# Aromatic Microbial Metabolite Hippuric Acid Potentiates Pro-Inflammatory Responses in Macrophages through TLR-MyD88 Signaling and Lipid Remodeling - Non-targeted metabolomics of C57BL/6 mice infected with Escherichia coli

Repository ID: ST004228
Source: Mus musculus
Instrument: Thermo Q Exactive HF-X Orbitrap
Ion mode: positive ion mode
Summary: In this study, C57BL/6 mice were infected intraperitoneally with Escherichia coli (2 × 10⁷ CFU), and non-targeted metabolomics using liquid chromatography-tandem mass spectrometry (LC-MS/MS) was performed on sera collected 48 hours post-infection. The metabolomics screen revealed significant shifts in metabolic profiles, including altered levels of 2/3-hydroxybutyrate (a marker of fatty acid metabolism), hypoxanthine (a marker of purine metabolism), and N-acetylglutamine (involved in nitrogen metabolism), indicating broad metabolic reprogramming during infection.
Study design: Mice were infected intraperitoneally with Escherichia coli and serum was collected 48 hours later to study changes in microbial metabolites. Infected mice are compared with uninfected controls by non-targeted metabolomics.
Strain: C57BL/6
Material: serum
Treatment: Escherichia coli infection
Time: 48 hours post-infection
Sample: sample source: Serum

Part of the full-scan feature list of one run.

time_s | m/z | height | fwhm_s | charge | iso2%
1170 | 147.0558 | 5.2e5 | 25 | - | -
1170 | 200.1076 | 3.2e5 | 16 | - | -
1171 | 239.1397 | 3.9e6 | 14 | - | -
1174 | 114.0918 | 6.2e6 | 15 | - | -
1175 | 144.9826 | 1.5e6 | 30 | - | -
1178 | 114.0918 | 6.1e6 | 8 | - | -
1179 | 88.0760 | 5.1e6 | 10 | - | -
1179 | 172.1338 | 3.5e6 | 7 | - | -
1179 | 202.1808 | 1.5e6 | 45 | 1 | -
1179 | 263.0822 | 7.9e5 | 16 | 1 | -
1180 | 217.1077 | 2.9e6 | 98 | - | -
1180 | 151.0970 | 1.7e6 | 28 | - | -
1184 | 85.0512 | 3.4e5 | 88 | - | -
1186 | 88.0760 | 4.9e6 | 34 | - | -
1187 | 135.1020 | 4.9e6 | 7 | - | -
1187 | 152.1286 | 1.7e6 | 52 | - | -
1188 | 114.0917 | 6.6e6 | 9 | - | -
1188 | 172.1337 | 3.1e6 | 10 | - | -
1188 | 194.0852 | 3.1e6 | 6 | - | -
1189 | 239.1397 | 4.4e6 | 21 | - | -
1193 | 171.1133 | 3.2e6 | 10 | - | -
1193 | 168.1236 | 1.9e6 | 22 | - | -
1194 | 151.0970 | 3.2e6 | 12 | - | -
1195 | 194.0852 | 3.0e6 | 14 | - | -
1201 | 239.1396 | 4.4e6 | 12 | - | -
1207 | 135.1020 | 4.7e6 | 22 | - | -
1209 | 172.1337 | 2.4e6 | 20 | - | -
1210 | 326.3788 | 1.2e6 | 23 | - | -
1214 | 151.0970 | 4.1e6 | 21 | - | -
1215 | 104.0710 | 6.1e6 | 8 | - | -
1223 | 239.1397 | 5.2e6 | 20 | - | -
1224 | 151.0970 | 6.0e6 | 15 | - | -
1224 | 168.1236 | 4.0e6 | 7 | - | -
1225 | 217.1077 | 2.9e6 | 24 | - | -
1225 | 171.1133 | 2.7e6 | 9 | - | -
1226 | 114.0918 | 6.2e6 | 23 | - | -
1227 | 135.1020 | 4.8e6 | 15 | - | -
1230 | 168.1236 | 2.7e6 | 5 | - | -
1230 | 171.1133 | 2.6e6 | 5 | - | -
1230 | 194.0852 | 2.0e6 | 10 | - | -
